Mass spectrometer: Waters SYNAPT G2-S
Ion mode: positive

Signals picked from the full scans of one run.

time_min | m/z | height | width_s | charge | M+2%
13.20 | 1169.263 | 7.1e3 | 5 | 1 | -
13.20 | 1097.603 | 7.1e3 | 5 | - | -
13.20 | 1097.958 | 7.0e3 | 4 | - | -
13.20 | 1039.457 | 7.0e3 | 5 | 2 | -
13.20 | 1097.547 | 6.9e3 | 6 | - | -
13.20 | 1166.200 | 6.8e3 | 6 | - | -
13.20 | 1040.349 | 6.6e3 | 5 | - | -
13.20 | 1100.778 | 6.6e3 | 5 | 1 | -
13.20 | 982.540 | 6.5e3 | 5 | - | -
13.20 | 1100.422 | 6.5e3 | 5 | - | -
13.20 | 1169.392 | 6.4e3 | 5 | - | -
13.20 | 1036.626 | 6.2e3 | 7 | 3 | -
13.20 | 1039.402 | 6.1e3 | 4 | - | -
13.20 | 1169.454 | 6.0e3 | 5 | 1 | -
13.20 | 1166.080 | 6.0e3 | 6 | - | -
13.20 | 1100.544 | 5.9e3 | 5 | - | -
13.20 | 1170.202 | 5.9e3 | 6 | - | -
13.20 | 1097.486 | 5.8e3 | 6 | - | -
13.20 | 1170.142 | 5.8e3 | 6 | 2 | -
13.20 | 1039.347 | 5.8e3 | 5 | - | -
13.20 | 1166.391 | 5.6e3 | 6 | - | -
13.20 | 1101.247 | 5.6e3 | 5 | - | -
13.20 | 1100.599 | 5.6e3 | 5 | - | -
13.20 | 1101.659 | 5.4e3 | 6 | - | -
13.20 | 1036.569 | 5.3e3 | 5 | - | -
13.20 | 1170.081 | 5.3e3 | 7 | 2 | -
13.20 | 1040.569 | 5.3e3 | 6 | - | -
13.20 | 1039.680 | 5.2e3 | 6 | 2 | -
13.20 | 1166.328 | 5.2e3 | 6 | - | -
13.20 | 1101.189 | 5.2e3 | 4 | - | -
13.20 | 1039.295 | 5.1e3 | 5 | 3 | -
13.20 | 1039.736 | 4.7e3 | 4 | 2 | -
13.20 | 1037.127 | 4.6e3 | 5 | - | -
13.20 | 1169.078 | 4.5e3 | 5 | - | -
13.20 | 936.463 | 4.5e3 | 5 | - | -
13.20 | 1169.141 | 4.5e3 | 5 | - | -
13.20 | 936.560 | 4.4e3 | 7 | - | -
13.20 | 1166.455 | 4.3e3 | 6 | - | -
13.20 | 1101.130 | 4.0e3 | 4 | - | -
13.20 | 1101.016 | 4.0e3 | 6 | - | -
13.20 | 1037.015 | 3.9e3 | 5 | - | -
13.20 | 936.311 | 3.9e3 | 7 | - | -
13.20 | 1169.200 | 3.9e3 | 6 | - | -
13.20 | 1098.020 | 3.8e3 | 5 | - | -
13.20 | 1169.824 | 3.7e3 | 6 | 2 | -
13.20 | 1100.835 | 3.7e3 | 5 | 1 | -
13.20 | 1169.015 | 3.6e3 | 6 | 2 | -
13.20 | 1040.071 | 3.6e3 | 6 | 3 | -
13.20 | 1036.517 | 3.5e3 | 4 | 3 | -
13.20 | 1112.375 | 3.4e3 | 5 | - | -
13.20 | 936.260 | 3.4e3 | 5 | - | -
13.20 | 933.365 | 3.4e3 | 7 | - | -
13.20 | 1112.078 | 3.1e3 | 4 | - | -
13.20 | 935.610 | 3.1e3 | 5 | - | -
13.20 | 1100.893 | 3.0e3 | 5 | 1 | -
13.20 | 1166.016 | 2.7e3 | 6 | 2 | -
13.20 | 1112.016 | 2.2e3 | 8 | - | -
13.20 | 1043.520 | 2.2e3 | 9 | - | -
13.20 | 1169.579 | 2.1e3 | 5 | - | -
13.20 | 1037.239 | 1.9e3 | 4 | - | -
13.20 | 1165.888 | 1.8e3 | 6 | - | -
13.20 | 1112.498 | 1.5e3 | 5 | - | -
13.22 | 1097.842 | 7.1e3 | 6 | - | -
13.22 | 982.279 | 4.8e3 | 6 | - | -
13.22 | 982.171 | 4.2e3 | 6 | - | -
13.22 | 985.750 | 3.8e3 | 6 | - | -
13.22 | 1169.894 | 2.6e3 | 8 | - | -
13.22 | 1039.235 | 2.6e3 | 6 | 3 | -
13.22 | 935.561 | 2.3e3 | 7 | - | -
13.22 | 1112.316 | 2.2e3 | 5 | - | -
13.22 | 1097.426 | 1.6e3 | 6 | - | -
13.32 | 137.988 | 2.4e3 | 24 | - | -
13.34 | 172.978 | 4.0e2 | 7 | - | -
13.35 | 276.884 | 6.4e2 | 17 | - | -
13.35 | 275.887 | 4.6e2 | 7 | - | -
13.35 | 130.977 | 4.0e2 | 7 | - | -
13.35 | 244.917 | 4.0e2 | 6 | - | -
13.35 | 303.885 | 3.9e2 | 10 | - | -
13.37 | 322.889 | 5.1e2 | 15 | - | -
13.37 | 114.972 | 3.7e2 | 22 | - | -
13.39 | 392.816 | 4.3e2 | 16 | - | -
13.39 | 277.891 | 4.3e2 | 15 | - | -
13.41 | 159.957 | 2.0e3 | 30 | - | -
13.42 | 117.935 | 5.8e2 | 15 | - | -
13.42 | 209.939 | 4.9e2 | 22 | - | -
13.42 | 237.935 | 3.9e2 | 32 | - | -
13.44 | 171.150 | 5.5e2 | 21 | - | -
13.47 | 112.956 | 5.3e2 | 26 | - | -
13.47 | 130.967 | 4.9e2 | 25 | - | -
13.47 | 201.888 | 4.3e2 | 13 | - | -
13.47 | 262.857 | 3.9e2 | 13 | - | -
13.49 | 173.984 | 5.6e2 | 26 | - | -
13.49 | 158.962 | 5.1e2 | 23 | - | -
13.52 | 131.003 | 7.8e2 | 20 | - | -
13.54 | 116.951 | 4.5e2 | 29 | - | -
13.55 | 247.931 | 3.8e2 | 17 | - | -
13.59 | 322.892 | 5.1e2 | 10 | - | -
13.61 | 233.903 | 4.1e2 | 7 | - | -
13.64 | 165.037 | 3.5e2 | 20 | - | -
13.67 | 247.930 | 3.7e2 | 15 | - | -
13.67 | 146.032 | 3.6e2 | 10 | - | -
13.69 | 190.933 | 3.9e2 | 7 | - | -
13.74 | 195.912 | 7.9e2 | 35 | - | -
13.74 | 104.009 | 3.9e2 | 16 | - | -
13.74 | 223.908 | 3.7e2 | 21 | - | -
13.81 | 144.036 | 6.2e2 | 10 | - | -
13.86 | 144.035 | 5.9e2 | 56 | - | -
13.93 | 127.039 | 3.6e2 | 17 | - | -
14.04 | 125.987 | 4.6e2 | 6 | - | -
14.09 | 116.951 | 4.1e2 | 14 | - | -
14.11 | 194.966 | 5.4e2 | 5 | - | -
14.16 | 126.973 | 3.5e2 | 32 | - | -
14.27 | 179.991 | 4.8e2 | 13 | - | -
